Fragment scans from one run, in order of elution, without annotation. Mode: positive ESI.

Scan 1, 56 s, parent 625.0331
strong (>30%): 622.0291
medium (5-30%): 540.0059 623.0322

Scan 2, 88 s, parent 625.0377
strong (>30%): 622.0287
medium (5-30%): 540.0057 623.0316

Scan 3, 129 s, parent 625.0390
strong (>30%): 622.0293
medium (5-30%): 540.0062 623.0320

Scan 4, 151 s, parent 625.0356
strong (>30%): 622.0291
medium (5-30%): 540.0059 623.0320
weak (<5%): 477.9892

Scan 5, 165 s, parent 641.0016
strong (>30%): 602.0262
medium (5-30%): 518.0035 540.0127 542.0154 582.0166 603.0196 622.0365 640.9984

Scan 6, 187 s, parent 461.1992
strong (>30%): 459.1852 461.2000

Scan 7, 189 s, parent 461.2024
strong (>30%): 461.2003
medium (5-30%): 459.1839

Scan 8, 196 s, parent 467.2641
strong (>30%): 382.2086 467.2639
medium (5-30%): 383.2146

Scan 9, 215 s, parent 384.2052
strong (>30%): 331.2132 384.2040
medium (5-30%): 202.1080 205.1302 313.2072 349.2338 381.7035

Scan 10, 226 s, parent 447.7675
strong (>30%): 89.0585 144.0780 177.1116

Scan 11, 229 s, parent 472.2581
strong (>30%): 472.2573
medium (5-30%): 133.0883 469.2469 469.7594 470.2594

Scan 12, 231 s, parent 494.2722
strong (>30%): 494.2717
medium (5-30%): 385.0491 491.2580 491.7665
weak (<5%): 133.0849 202.1074 311.0837

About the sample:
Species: Mus musculus
Acquired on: impact
Preparation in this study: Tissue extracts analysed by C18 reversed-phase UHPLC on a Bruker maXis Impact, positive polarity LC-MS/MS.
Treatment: Trichomonas colonization
Method: C18 RP-UHPLC positive maXis Impact
Material: vagina
Keywords: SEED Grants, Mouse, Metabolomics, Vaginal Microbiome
